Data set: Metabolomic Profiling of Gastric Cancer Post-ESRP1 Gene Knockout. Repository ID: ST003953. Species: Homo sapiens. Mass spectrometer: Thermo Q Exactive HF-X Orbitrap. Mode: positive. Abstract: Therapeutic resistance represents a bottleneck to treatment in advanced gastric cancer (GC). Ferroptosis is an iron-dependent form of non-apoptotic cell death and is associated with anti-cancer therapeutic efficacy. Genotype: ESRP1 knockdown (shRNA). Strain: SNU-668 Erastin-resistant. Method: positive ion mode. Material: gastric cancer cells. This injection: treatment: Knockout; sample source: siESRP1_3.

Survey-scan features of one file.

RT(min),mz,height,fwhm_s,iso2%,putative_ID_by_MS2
0.59,308.090,3.1e7,3,5,
0.59,98.984,2.0e7,14,-,H4O4P+
0.59,136.076,1.5e7,4,-,
0.60,84.081,1.2e8,12,-,
0.66,121.122,3.2e7,5,-,
0.67,159.014,1.5e7,10,-,
0.67,177.024,1.4e7,10,-,
0.69,118.086,1.6e8,3,-,
0.69,72.081,4.2e7,3,-,
0.71,121.122,3.6e7,5,-,
0.72,150.058,1.3e8,3,-,Methionine; C5H11NO2S [M+H]+
0.75,150.058,2.4e8,2,4,
0.75,204.123,8.0e7,3,-,Acetylcarnitine; C9H18NO4 [M]+
0.75,364.064,1.4e7,3,-,
0.76,137.046,2.4e8,6,-,
0.76,133.032,5.3e7,4,4,C5H9O2S+
0.76,86.097,3.6e7,6,-,
0.77,308.090,7.3e7,5,5,
0.78,80.050,1.7e7,12,-,
0.82,84.081,1.1e8,2,-,
0.83,123.055,1.5e8,6,-,C6H7N2O+
0.85,84.081,1.1e8,2,-,
0.88,175.002,5.3e7,14,8,
0.88,138.049,3.0e7,9,-,
0.88,80.050,1.8e7,6,-,
0.89,137.046,5.0e8,8,-,
0.89,84.081,1.2e8,5,-,
0.89,159.028,4.5e7,10,-,
0.90,86.097,7.8e7,8,-,
0.90,80.050,1.8e7,2,-,
0.92,80.050,1.8e7,6,-,
0.93,84.081,1.2e8,5,-,
0.94,84.081,1.2e8,1,-,
0.98,153.041,2.7e7,8,-,
0.98,136.076,2.2e7,5,-,C8H10NO+
1.05,86.097,2.2e8,2,-,
1.05,136.076,4.6e7,4,-,C8H10NO+
1.06,123.044,2.0e7,8,-,
1.06,132.102,8.0e8,10,-,C6H14NO2+
1.06,182.081,1.8e8,7,-,C9H12NO3+
1.06,84.081,1.1e8,4,-,
1.06,133.105,5.8e7,16,-,
1.06,165.054,3.5e7,8,-,
1.07,86.097,2.2e8,2,-,
1.09,80.050,1.7e7,10,-,
1.11,84.081,1.1e8,2,-,
1.15,84.081,9.8e7,4,-,
1.16,121.122,1.8e7,6,-,
1.17,132.102,7.8e8,7,-,C6H14NO2+
1.22,86.097,1.5e8,4,-,
1.23,84.081,1.0e8,5,-,
1.27,121.122,2.0e7,5,-,
1.32,84.081,1.0e8,8,-,
1.33,137.046,3.5e8,3,-,
1.33,269.088,6.5e7,3,1,C10H12N4O5 [M+H]+
1.33,218.138,2.4e7,2,-,
1.33,189.123,2.2e7,3,-,
1.33,138.049,2.1e7,3,-,
1.33,152.057,1.6e7,3,-,
1.33,348.070,1.4e7,2,-,
1.34,307.043,4.5e7,9,7,
1.34,291.069,3.0e7,4,-,
1.40,137.046,9.4e7,2,-,
1.40,121.122,3.1e7,8,-,
1.42,84.081,9.9e7,5,-,
1.44,80.050,1.8e7,10,-,
1.53,84.081,1.1e8,2,-,
1.54,121.122,3.7e7,4,-,
1.56,125.112,9.2e7,2,-,
1.56,120.081,6.7e7,6,-,C8H10N+
1.57,84.081,1.0e8,2,-,
1.57,80.050,1.8e7,8,-,
1.59,121.122,3.4e7,2,-,
1.60,125.112,2.0e8,3,-,
1.60,84.081,1.1e8,5,-,
1.61,121.122,2.9e7,5,-,
1.62,107.080,1.7e7,7,-,
1.63,124.106,3.1e7,8,-,
1.63,126.116,2.1e7,6,-,
1.64,171.117,5.0e8,8,-,
1.65,120.081,4.1e8,4,-,C8H10N+
1.67,84.081,1.1e8,7,-,
1.67,95.049,1.4e7,3,-,
1.67,166.086,8.5e8,10,-,C9H12NO2+
1.69,103.055,5.5e7,9,-,
1.71,120.081,4.4e8,7,-,C8H10N+
1.71,95.049,1.5e7,5,-,
1.74,128.019,1.5e7,3,-,
1.78,121.122,3.1e7,5,-,
1.80,128.019,1.6e7,6,-,
1.82,84.081,1.1e8,2,-,
1.86,137.046,2.8e7,22,-,
1.90,84.081,1.0e8,2,-,
1.90,128.019,1.7e7,7,-,
1.92,121.122,2.7e7,5,-,
1.93,137.046,3.1e7,5,-,
1.97,84.081,1.0e8,5,-,
1.99,128.019,1.8e7,6,-,
2.01,137.046,3.1e7,8,-,
2.05,80.050,1.9e7,7,-,
2.06,84.081,1.2e8,7,-,
2.14,84.081,1.1e8,3,-,
2.14,137.046,3.2e7,4,-,
2.17,84.081,1.3e8,8,-,
2.18,128.019,1.7e7,6,-,
2.19,137.046,3.2e7,4,-,
2.21,82.538,2.1e7,8,-,
2.26,137.046,3.1e7,6,-,
2.27,84.081,1.3e8,8,-,
2.28,82.538,2.7e7,4,-,
2.33,137.046,2.6e7,6,-,
2.34,84.081,1.3e8,3,-,
2.36,232.154,1.1e8,5,1,C11H22NO4+
2.37,82.538,2.7e7,6,-,
2.38,84.081,1.5e8,4,-,
2.39,220.118,1.8e7,4,-,pantothenic acid; C9H17NO5 [M+H]+
2.39,223.107,1.8e7,4,-,
2.40,121.122,1.9e7,10,-,
2.44,82.066,1.4e7,12,-,
2.45,247.129,3.7e7,5,1,
2.47,128.019,1.8e7,16,-,
2.47,121.122,2.6e7,6,-,
2.50,137.046,2.6e7,15,-,
2.53,84.081,1.5e8,2,-,
2.54,417.245,2.0e7,3,2,C17H33N6O6+
2.55,84.081,1.6e8,2,-,
2.55,82.066,1.5e7,8,-,
2.55,94.045,1.4e7,17,-,
2.62,84.081,1.7e8,2,-,
2.62,121.122,3.0e7,7,-,
2.62,128.019,1.9e7,6,-,
2.62,82.066,1.5e7,3,-,
2.66,82.538,3.1e7,7,-,
2.66,80.050,2.7e7,30,-,
2.66,128.019,2.0e7,9,-,
2.66,82.066,1.7e7,2,-,
2.66,188.070,2.7e8,4,1,
2.66,205.097,2.1e8,4,1,C11H13N2O2+
2.66,146.060,2.4e7,3,-,
2.66,144.081,1.7e7,3,-,
2.68,84.081,2.0e8,5,-,
2.68,121.122,2.9e7,9,-,
2.70,298.096,2.0e7,3,-,5'-methylthioadenosine; C11H15N5O3S [M+H]+
2.71,200.047,3.1e9,4,35,Fenclonine; C9H10ClNO2 [M+H]+
2.71,154.042,1.3e9,3,33,C8H9ClN+
2.71,118.065,1.4e8,3,-,C8H8N+
2.71,119.073,7.5e7,4,-,
2.71,91.055,3.5e7,4,-,
2.71,141.010,2.6e7,4,37,C7H6ClO+
2.71,117.057,2.4e7,4,-,
2.71,137.015,1.6e7,4,34,
2.74,82.066,1.9e7,4,-,
2.74,281.113,1.6e7,4,-,Asp-Phe; C13H16N2O5 [M+H]+
2.75,80.050,2.6e7,6,-,
2.76,84.081,2.0e8,1,-,
2.77,118.065,5.4e7,7,-,C8H8N+
2.77,82.066,1.8e7,2,-,
2.80,128.019,2.1e7,5,-,
2.80,94.045,1.9e7,3,-,
2.81,227.175,3.6e7,14,-,C12H23N2O2+
2.83,84.081,2.0e8,4,-,
2.83,121.122,3.2e7,5,-,
2.86,246.170,1.4e7,4,-,
2.88,94.045,2.2e7,6,-,
2.89,80.050,2.7e7,11,-,
2.89,128.019,2.2e7,3,-,
2.89,82.066,1.7e7,3,-,
2.91,154.042,8.7e7,7,-,C8H9ClN+
2.94,82.538,3.6e7,3,-,
2.96,84.081,2.0e8,7,-,
2.96,94.045,2.3e7,2,-,
2.96,82.066,1.7e7,5,-,
2.97,151.035,3.4e7,34,-,
2.99,114.092,1.8e8,19,-,
3.01,82.066,1.7e7,10,-,
3.02,128.019,2.3e7,8,-,
3.08,84.081,2.0e8,8,-,
3.08,121.122,2.7e7,7,-,
3.15,84.081,2.1e8,3,-,
3.15,94.045,3.0e7,15,-,
3.15,121.122,3.0e7,4,-,
3.18,84.081,2.0e8,5,-,
3.18,82.066,1.7e7,2,-,
3.19,121.122,2.7e7,3,-,
3.20,128.019,2.4e7,3,-,
3.21,80.050,2.8e7,15,-,
3.21,110.009,1.5e7,4,-,
3.22,82.066,1.7e7,2,-,
3.23,151.035,4.0e7,15,-,
3.25,84.081,2.0e8,2,-,
3.25,82.538,4.8e7,6,-,
3.25,94.045,3.5e7,3,-,
3.25,82.066,1.8e7,2,-,
3.27,110.009,1.6e7,2,-,
3.30,82.066,1.6e7,2,-,
3.30,80.050,2.6e7,2,-,
3.30,110.009,1.5e7,6,-,
3.32,121.122,2.8e7,9,-,
3.33,275.142,2.5e7,4,5,C12H23N2O3S+
3.34,82.538,4.7e7,5,-,
